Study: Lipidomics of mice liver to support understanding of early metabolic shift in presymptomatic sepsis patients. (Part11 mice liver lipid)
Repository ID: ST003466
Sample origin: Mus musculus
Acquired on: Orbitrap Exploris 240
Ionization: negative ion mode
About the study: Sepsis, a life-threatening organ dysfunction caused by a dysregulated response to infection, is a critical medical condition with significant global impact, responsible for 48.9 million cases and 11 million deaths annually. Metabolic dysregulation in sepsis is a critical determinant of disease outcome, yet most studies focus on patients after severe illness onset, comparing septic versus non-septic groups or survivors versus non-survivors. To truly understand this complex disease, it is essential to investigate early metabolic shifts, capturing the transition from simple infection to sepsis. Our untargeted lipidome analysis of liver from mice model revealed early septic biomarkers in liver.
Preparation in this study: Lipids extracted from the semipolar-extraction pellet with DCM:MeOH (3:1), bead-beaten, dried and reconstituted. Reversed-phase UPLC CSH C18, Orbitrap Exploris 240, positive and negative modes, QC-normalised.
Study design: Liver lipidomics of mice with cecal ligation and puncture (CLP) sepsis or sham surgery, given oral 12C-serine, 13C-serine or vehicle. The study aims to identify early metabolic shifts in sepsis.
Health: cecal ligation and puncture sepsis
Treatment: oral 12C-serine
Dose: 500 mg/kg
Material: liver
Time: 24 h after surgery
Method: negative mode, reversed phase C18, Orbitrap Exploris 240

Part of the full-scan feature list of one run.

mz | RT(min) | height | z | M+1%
289.938 | 12.80 | 5.0e4 | - | -
756.336 | 12.80 | 5.0e4 | - | -
752.340 | 12.81 | 1.3e5 | 1 | 39
706.821 | 12.81 | 7.0e4 | - | -
796.577 | 12.81 | 5.1e4 | - | -
372.901 | 12.82 | 2.3e5 | - | -
638.834 | 12.82 | 1.2e5 | - | -
502.859 | 12.83 | 1.4e5 | - | -
768.555 | 12.83 | 7.8e4 | 1 | 47
418.894 | 12.85 | 6.1e4 | - | -
818.570 | 12.88 | 9.7e4 | 1 | 47
600.513 | 12.90 | 1.6e5 | 1 | 43
627.532 | 12.90 | 9.1e4 | 1 | 41
356.923 | 12.90 | 6.7e4 | - | -
560.818 | 12.91 | 5.4e4 | - | -
882.622 | 12.92 | 1.2e5 | 1 | 64
446.846 | 12.97 | 5.8e4 | - | -
271.921 | 13.06 | 5.3e4 | - | -
775.347 | 13.07 | 1.2e5 | 1 | 53
765.370 | 13.07 | 6.4e4 | 1 | 54
762.369 | 13.08 | 2.0e5 | 1 | 51
321.904 | 13.08 | 1.2e5 | - | -
803.456 | 13.09 | 8.9e4 | 1 | 47
326.188 | 13.09 | 7.5e4 | - | -
725.479 | 13.09 | 6.4e4 | 1 | 44
680.515 | 13.11 | 2.0e5 | - | -
797.481 | 13.11 | 1.8e5 | 1 | 45
671.484 | 13.11 | 1.7e5 | 1 | 41
421.226 | 13.11 | 1.3e5 | - | -
757.338 | 13.11 | 8.0e4 | 1 | 41
316.887 | 13.11 | 6.9e4 | - | -
796.484 | 13.11 | 5.9e4 | - | -
698.502 | 13.12 | 1.6e5 | 1 | 37
748.502 | 13.12 | 1.3e5 | - | -
291.200 | 13.12 | 6.1e4 | - | -
492.109 | 13.13 | 1.6e5 | - | -
504.135 | 13.13 | 1.0e5 | - | -
265.148 | 13.13 | 5.6e4 | - | -
339.200 | 13.14 | 1.7e5 | - | -
820.585 | 13.14 | 5.0e4 | - | -
794.570 | 13.16 | 2.2e5 | - | -
752.559 | 13.16 | 5.0e4 | - | -
884.637 | 13.17 | 1.2e5 | - | -
1179.129 | 13.17 | 9.7e4 | - | -
1178.130 | 13.17 | 7.2e4 | - | -
988.580 | 13.17 | 6.1e4 | - | -
830.592 | 13.17 | 5.7e4 | - | -
916.581 | 13.17 | 5.5e4 | - | -
1167.258 | 13.18 | 2.8e5 | - | -
926.610 | 13.18 | 2.7e5 | 1 | 49
826.641 | 13.18 | 2.7e5 | 1 | 61
1116.263 | 13.18 | 2.5e5 | 1 | 97
203.087 | 13.18 | 2.2e5 | - | -
831.659 | 13.18 | 1.5e5 | 1 | 51
1180.129 | 13.18 | 1.5e5 | 1 | 76
790.596 | 13.18 | 1.4e5 | 1 | 54
816.613 | 13.18 | 1.3e5 | 1 | 73
1188.159 | 13.18 | 1.1e5 | 1 | 110
543.224 | 13.18 | 9.7e4 | - | -
874.513 | 13.18 | 9.3e4 | 1 | 48
868.611 | 13.18 | 9.1e4 | - | -
805.644 | 13.18 | 9.0e4 | - | -
430.859 | 13.18 | 8.4e4 | - | -
942.499 | 13.18 | 7.1e4 | - | -
362.873 | 13.18 | 6.4e4 | - | -
241.056 | 13.18 | 6.3e4 | - | -
524.850 | 13.18 | 6.3e4 | - | -
297.047 | 13.18 | 6.2e4 | - | -
313.078 | 13.19 | 2.3e5 | - | -
688.587 | 13.19 | 1.1e5 | - | -
880.529 | 13.19 | 9.9e4 | - | -
201.071 | 13.19 | 8.5e4 | - | -
994.597 | 13.19 | 8.0e4 | 1 | 66
203.082 | 13.19 | 7.9e4 | - | -
634.822 | 13.19 | 7.7e4 | - | -
378.275 | 13.19 | 7.4e4 | - | -
224.028 | 13.19 | 6.9e4 | - | -
302.899 | 13.19 | 6.6e4 | - | -
240.059 | 13.19 | 6.5e4 | - | -
803.361 | 13.19 | 5.6e4 | - | -
561.229 | 13.19 | 5.5e4 | - | -
1056.566 | 13.19 | 5.5e4 | - | -
1080.189 | 13.19 | 5.4e4 | 1 | 87
965.194 | 13.20 | 2.7e5 | 1 | 78
812.541 | 13.20 | 2.7e5 | 1 | 57
636.557 | 13.20 | 2.6e5 | 1 | 53
823.497 | 13.20 | 1.6e5 | 1 | 42
626.528 | 13.20 | 1.5e5 | 1 | 54
449.312 | 13.20 | 9.6e4 | 1 | 33
875.144 | 13.20 | 9.5e4 | 1 | 70
424.911 | 13.20 | 7.4e4 | - | -
751.501 | 13.20 | 7.2e4 | - | -
802.513 | 13.20 | 7.0e4 | - | -
699.497 | 13.20 | 5.6e4 | - | -
766.539 | 13.20 | 5.6e4 | - | -
248.849 | 13.20 | 5.4e4 | - | -
246.852 | 13.20 | 5.2e4 | - | -
706.530 | 13.21 | 2.4e5 | - | -
508.876 | 13.21 | 2.0e5 | - | -
788.385 | 13.21 | 1.8e5 | 1 | 51
771.574 | 13.21 | 1.8e5 | - | -
576.863 | 13.21 | 1.5e5 | - | -
724.518 | 13.21 | 1.5e5 | 1 | 32
653.492 | 13.21 | 1.2e5 | 1 | 55
782.352 | 13.21 | 1.1e5 | 1 | 42
512.166 | 13.21 | 8.2e4 | 1 | 28
704.544 | 13.21 | 7.2e4 | - | -
848.593 | 13.21 | 6.6e4 | 1 | 75
1185.734 | 13.23 | 2.5e5 | 1 | 73
730.560 | 13.23 | 1.9e5 | 1 | 45
697.500 | 13.23 | 1.6e5 | - | -
774.519 | 13.23 | 1.2e5 | - | -
829.472 | 13.23 | 9.0e4 | - | -
838.557 | 13.23 | 8.2e4 | - | -
675.550 | 13.23 | 7.4e4 | 1 | 55
801.362 | 13.23 | 6.3e4 | - | -
1352.007 | 13.23 | 6.3e4 | - | -
377.273 | 13.24 | 1.9e5 | - | -
679.563 | 13.24 | 1.7e5 | 1 | 41
1207.716 | 13.24 | 5.9e4 | 1 | 106
465.247 | 13.25 | 7.5e4 | - | -
274.960 | 13.25 | 6.3e4 | - | -
778.575 | 13.26 | 5.4e4 | 1 | 44
911.647 | 13.27 | 2.2e5 | 1 | 56
852.528 | 13.27 | 8.2e4 | 1 | 52
973.616 | 13.27 | 6.0e4 | - | -
888.574 | 13.27 | 5.9e4 | - | -
879.545 | 13.27 | 5.8e4 | - | -
998.532 | 13.27 | 5.4e4 | - | -
885.630 | 13.28 | 1.6e5 | 1 | 58
930.544 | 13.28 | 1.4e5 | 1 | 66
924.528 | 13.28 | 1.3e5 | 1 | 52
992.515 | 13.28 | 9.4e4 | 1 | 43
616.224 | 13.28 | 8.4e4 | - | -
857.673 | 13.28 | 7.9e4 | 1 | 61
507.294 | 13.28 | 7.3e4 | - | -
979.634 | 13.28 | 6.1e4 | 1 | 73
953.620 | 13.28 | 5.4e4 | 1 | 64
842.627 | 13.29 | 6.7e4 | - | -
875.684 | 13.29 | 6.4e4 | 1 | 48
1060.503 | 13.29 | 5.7e4 | - | -
852.655 | 13.30 | 1.5e5 | 1 | 56
920.644 | 13.30 | 6.1e4 | - | -
212.911 | 13.31 | 9.8e4 | - | -
688.588 | 13.34 | 1.3e5 | 1 | 41
678.558 | 13.34 | 9.4e4 | - | -
1482.904 | 13.34 | 7.7e4 | 1 | 71
705.578 | 13.34 | 5.0e4 | - | -
612.557 | 13.37 | 2.2e5 | 1 | 43
609.557 | 13.37 | 2.0e5 | 1 | 37
602.528 | 13.37 | 1.5e5 | 1 | 35
599.528 | 13.37 | 1.1e5 | 1 | 33
626.548 | 13.37 | 1.1e5 | 1 | 33
629.547 | 13.37 | 9.8e4 | - | -
677.545 | 13.37 | 9.0e4 | - | -
680.543 | 13.37 | 7.8e4 | - | -
838.558 | 13.37 | 7.8e4 | 1 | 67
797.589 | 13.37 | 7.6e4 | - | -
625.534 | 13.37 | 5.1e4 | - | -
846.623 | 13.38 | 1.0e5 | 1 | 57
906.544 | 13.38 | 5.5e4 | - | -
792.612 | 13.39 | 5.7e4 | 1 | 45
1011.200 | 13.39 | 5.2e4 | - | -
1025.161 | 13.40 | 1.8e5 | 1 | 87
846.564 | 13.40 | 8.2e4 | 1 | 39
828.590 | 13.40 | 7.3e4 | 1 | 52
370.886 | 13.41 | 6.5e4 | - | -
870.562 | 13.41 | 5.7e4 | 1 | 63
498.847 | 13.42 | 8.2e4 | - | -
644.850 | 13.44 | 9.4e4 | - | -
436.877 | 13.44 | 8.1e4 | - | -
1012.202 | 13.45 | 5.4e4 | 1 | 98
355.158 | 13.45 | 5.1e4 | - | -
692.340 | 13.46 | 1.7e5 | 1 | 37
637.535 | 13.47 | 5.2e4 | - | -
624.557 | 13.48 | 1.7e5 | 1 | 37
650.573 | 13.48 | 1.5e5 | 1 | 33
306.919 | 13.48 | 1.0e5 | - | -
641.547 | 13.48 | 9.8e4 | 1 | 47
614.528 | 13.48 | 9.7e4 | 1 | 54
692.544 | 13.48 | 6.1e4 | - | -
640.839 | 13.48 | 5.6e4 | - | -
965.195 | 13.49 | 2.2e5 | 1 | 90
232.915 | 13.49 | 1.3e5 | - | -
582.880 | 13.49 | 1.1e5 | - | -
1079.188 | 13.49 | 1.1e5 | 1 | 80
640.544 | 13.49 | 7.7e4 | - | -
1001.172 | 13.49 | 7.5e4 | - | -
1003.170 | 13.49 | 7.1e4 | 1 | 79
712.838 | 13.49 | 6.8e4 | - | -
667.563 | 13.49 | 5.8e4 | - | -
394.892 | 13.49 | 5.5e4 | - | -
362.941 | 13.50 | 9.1e4 | - | -
234.912 | 13.50 | 5.4e4 | - | -
368.889 | 13.51 | 1.5e5 | - | -
452.922 | 13.51 | 7.7e4 | - | -
566.835 | 13.51 | 7.1e4 | - | -
492.898 | 13.51 | 6.1e4 | - | -
254.917 | 13.51 | 5.3e4 | - | -
1019.220 | 13.52 | 8.0e4 | 1 | 86
572.852 | 13.52 | 6.9e4 | - | -
395.908 | 13.52 | 6.6e4 | - | -
664.588 | 13.52 | 6.0e4 | - | -
265.951 | 13.52 | 5.0e4 | - | -
951.233 | 13.53 | 2.1e5 | 1 | 83
504.864 | 13.53 | 8.1e4 | - | -
941.205 | 13.53 | 5.5e4 | 1 | 66
238.932 | 13.54 | 1.1e5 | - | -
840.656 | 13.54 | 6.2e4 | - | -
374.906 | 13.54 | 6.1e4 | - | -
814.640 | 13.56 | 9.7e4 | - | -
650.868 | 13.56 | 7.4e4 | - | -
530.867 | 13.56 | 5.2e4 | - | -
875.145 | 13.57 | 1.3e5 | - | -
728.559 | 13.57 | 8.9e4 | 1 | 58
327.921 | 13.57 | 6.7e4 | - | -
462.880 | 13.57 | 5.6e4 | - | -
965.195 | 13.58 | 2.7e5 | 1 | 87
565.281 | 13.58 | 1.4e5 | 1 | 45
977.601 | 13.58 | 1.1e5 | - | -
1004.617 | 13.58 | 9.6e4 | - | -
1110.250 | 13.58 | 8.4e4 | - | -
973.647 | 13.59 | 2.1e5 | 1 | 82
676.588 | 13.59 | 1.7e5 | 1 | 39
1129.625 | 13.59 | 1.4e5 | 1 | 101
1078.620 | 13.59 | 1.3e5 | - | -
1191.594 | 13.59 | 1.2e5 | 1 | 81
1071.593 | 13.59 | 1.2e5 | - | -
306.937 | 13.59 | 1.2e5 | - | -
313.054 | 13.59 | 1.0e5 | - | -
1197.615 | 13.59 | 8.4e4 | - | -
649.515 | 13.59 | 6.9e4 | - | -
1117.585 | 13.59 | 6.8e4 | - | -
983.618 | 13.60 | 2.7e5 | 1 | 77
1010.635 | 13.60 | 2.4e5 | - | -
909.637 | 13.60 | 2.0e5 | 1 | 61
1009.623 | 13.60 | 1.8e5 | - | -
1262.177 | 13.60 | 1.7e5 | - | -
203.074 | 13.60 | 1.7e5 | - | -
972.657 | 13.60 | 1.6e5 | - | -
201.071 | 13.60 | 1.6e5 | - | -
1041.634 | 13.60 | 1.3e5 | - | -
932.620 | 13.60 | 1.2e5 | - | -
1016.726 | 13.60 | 1.1e5 | - | -
227.494 | 13.60 | 1.1e5 | - | -
535.288 | 13.60 | 1.0e5 | - | -
1077.610 | 13.60 | 1.0e5 | - | -
931.614 | 13.60 | 9.4e4 | - | -
1061.571 | 13.60 | 8.9e4 | - | -
348.984 | 13.60 | 8.8e4 | - | -
1139.578 | 13.60 | 8.6e4 | - | -
467.189 | 13.60 | 8.4e4 | - | -
1026.165 | 13.60 | 8.2e4 | - | -
445.238 | 13.60 | 8.0e4 | - | -
906.606 | 13.60 | 7.9e4 | - | -
804.588 | 13.60 | 7.9e4 | - | -
347.020 | 13.60 | 5.2e4 | - | -
1191.280 | 13.61 | 2.6e5 | 1 | 96
1163.261 | 13.61 | 2.4e5 | - | -
608.331 | 13.61 | 2.4e5 | - | -
252.997 | 13.61 | 2.2e5 | - | -
1190.277 | 13.61 | 2.0e5 | - | -
1273.204 | 13.61 | 1.8e5 | 1 | 112
1051.604 | 13.61 | 1.6e5 | 1 | 75
971.655 | 13.61 | 1.5e5 | - | -
1045.591 | 13.61 | 1.4e5 | 1 | 74
1039.641 | 13.61 | 1.2e5 | 1 | 59
1113.576 | 13.61 | 1.1e5 | 1 | 68
224.028 | 13.61 | 1.1e5 | - | -
999.602 | 13.61 | 1.0e5 | 1 | 94
973.588 | 13.61 | 1.0e5 | - | -
1187.750 | 13.61 | 8.6e4 | - | -
978.607 | 13.61 | 8.6e4 | 1 | 81
772.485 | 13.61 | 7.4e4 | - | -
496.224 | 13.61 | 6.6e4 | - | -
1259.582 | 13.61 | 6.2e4 | - | -
1097.592 | 13.62 | 2.2e5 | - | -
947.630 | 13.62 | 1.6e5 | 1 | 37
945.642 | 13.62 | 1.3e5 | 1 | 69
609.557 | 13.62 | 1.3e5 | - | -
1025.591 | 13.62 | 1.1e5 | 1 | 90
677.544 | 13.62 | 1.1e5 | - | -
495.221 | 13.62 | 1.1e5 | - | -
449.312 | 13.62 | 1.0e5 | - | -
1125.613 | 13.62 | 9.9e4 | - | -
1119.591 | 13.62 | 9.6e4 | 1 | 77
834.621 | 13.62 | 9.1e4 | - | -
465.246 | 13.62 | 7.1e4 | - | -
229.874 | 13.62 | 6.6e4 | - | -
495.244 | 13.62 | 5.9e4 | - | -
492.361 | 13.63 | 2.1e5 | 1 | 29
883.622 | 13.63 | 1.5e5 | - | -
1103.609 | 13.63 | 1.5e5 | - | -
743.139 | 13.63 | 1.1e5 | 1 | 68
222.028 | 13.63 | 8.1e4 | - | -
907.605 | 13.63 | 6.7e4 | - | -
771.630 | 13.63 | 6.5e4 | - | -
957.604 | 13.64 | 2.0e5 | 1 | 40
1116.212 | 13.64 | 1.1e5 | 1 | 62
1165.579 | 13.64 | 1.0e5 | 1 | 77
905.601 | 13.64 | 1.0e5 | - | -
1019.578 | 13.64 | 9.3e4 | - | -
773.482 | 13.64 | 8.7e4 | - | -
656.515 | 13.64 | 8.5e4 | - | -
779.455 | 13.64 | 8.4e4 | - | -
581.526 | 13.64 | 8.2e4 | - | -
974.591 | 13.64 | 8.0e4 | - | -
1015.619 | 13.64 | 7.9e4 | - | -
609.329 | 13.64 | 7.0e4 | - | -
1115.212 | 13.64 | 6.2e4 | - | -
860.637 | 13.65 | 2.6e5 | 1 | 52
738.369 | 13.65 | 8.9e4 | - | -
728.340 | 13.65 | 8.0e4 | - | -
724.502 | 13.65 | 7.8e4 | - | -
740.367 | 13.65 | 6.8e4 | - | -
730.338 | 13.66 | 8.5e4 | - | -
674.501 | 13.66 | 5.0e4 | - | -
616.224 | 13.69 | 5.0e4 | - | -
799.497 | 13.70 | 9.6e4 | 1 | 42
764.385 | 13.70 | 8.6e4 | 1 | 44
780.591 | 13.70 | 6.5e4 | - | -
754.356 | 13.71 | 1.4e5 | 1 | 42
682.532 | 13.71 | 1.4e5 | - | -
673.501 | 13.71 | 9.1e4 | - | -
750.518 | 13.71 | 8.5e4 | - | -
700.518 | 13.71 | 8.3e4 | 1 | 53
430.860 | 13.72 | 5.8e4 | - | -
638.834 | 13.72 | 5.1e4 | - | -
733.543 | 13.73 | 1.2e5 | - | -
805.510 | 13.73 | 7.9e4 | - | -
801.532 | 13.73 | 6.6e4 | - | -
781.504 | 13.76 | 2.3e5 | 1 | 44
777.531 | 13.76 | 2.1e5 | 1 | 48
780.372 | 13.76 | 1.3e5 | 1 | 32
708.546 | 13.76 | 9.0e4 | - | -
699.515 | 13.76 | 7.0e4 | - | -
726.534 | 13.76 | 6.9e4 | 1 | 44
593.122 | 13.76 | 6.8e4 | 1 | 59
825.513 | 13.76 | 6.3e4 | - | -
776.533 | 13.76 | 6.2e4 | - | -
790.401 | 13.76 | 5.5e4 | 1 | 65
715.573 | 13.76 | 5.2e4 | - | -
440.889 | 13.77 | 2.3e5 | - | -
815.178 | 13.77 | 9.0e4 | 1 | 68
1019.221 | 13.77 | 6.0e4 | 1 | 83
294.885 | 13.80 | 7.4e4 | - | -
498.847 | 13.80 | 7.1e4 | - | -
203.082 | 13.80 | 6.9e4 | - | -
706.821 | 13.80 | 6.0e4 | - | -
201.071 | 13.80 | 5.9e4 | - | -
772.586 | 13.81 | 2.2e5 | 1 | 44
734.547 | 13.81 | 1.3e5 | 1 | 68
743.448 | 13.81 | 1.1e5 | 1 | 66
708.533 | 13.81 | 1.0e5 | - | -
753.476 | 13.81 | 9.0e4 | - | -
203.074 | 13.81 | 7.7e4 | - | -
840.572 | 13.81 | 5.9e4 | - | -
570.846 | 13.81 | 5.3e4 | - | -
752.550 | 13.82 | 1.7e5 | 1 | 48
618.581 | 13.82 | 5.6e4 | - | -
232.915 | 13.83 | 1.4e5 | - | -
990.648 | 13.83 | 1.2e5 | 1 | 51
927.677 | 13.83 | 1.1e5 | 1 | 51
717.432 | 13.83 | 5.9e4 | - | -
871.661 | 13.84 | 1.8e5 | 1 | 69
867.649 | 13.84 | 6.7e4 | 1 | 61
737.594 | 13.84 | 6.5e4 | 1 | 64
527.447 | 13.85 | 1.2e5 | 1 | 45
841.633 | 13.85 | 8.3e4 | - | -
912.625 | 13.85 | 5.5e4 | - | -
833.673 | 13.86 | 1.6e5 | 1 | 46
964.631 | 13.86 | 1.1e5 | 1 | 54
803.547 | 13.86 | 6.5e4 | - | -
576.863 | 13.89 | 1.4e5 | - | -
760.563 | 13.89 | 1.2e5 | 1 | 69
779.493 | 13.89 | 7.6e4 | - | -
769.464 | 13.89 | 7.6e4 | 1 | 56
822.602 | 13.89 | 7.3e4 | 1 | 36
666.595 | 13.91 | 1.3e5 | - | -
530.867 | 13.91 | 7.6e4 | - | -
743.139 | 13.92 | 6.8e4 | 1 | 53
965.195 | 13.92 | 5.0e4 | - | -
1239.279 | 13.93 | 2.1e5 | 1 | 80
1316.297 | 13.93 | 1.9e5 | - | -
1237.280 | 13.93 | 1.6e5 | 1 | 80
223.028 | 13.93 | 1.5e5 | - | -
1315.295 | 13.93 | 1.4e5 | - | -
239.060 | 13.93 | 1.4e5 | - | -
1264.297 | 13.93 | 1.3e5 | 1 | 99
313.078 | 13.93 | 1.1e5 | 1 | 22
1328.166 | 13.93 | 1.1e5 | 1 | 89
871.690 | 13.93 | 8.4e4 | 1 | 55
1117.626 | 13.93 | 7.5e4 | 1 | 33
1326.170 | 13.93 | 6.5e4 | 1 | 121
981.650 | 13.94 | 2.7e5 | 1 | 46
723.593 | 13.94 | 1.4e5 | 1 | 56
835.646 | 13.94 | 1.3e5 | 1 | 48
1049.638 | 13.94 | 1.2e5 | 1 | 61
903.634 | 13.94 | 1.0e5 | 1 | 38
975.633 | 13.94 | 9.8e4 | 1 | 49
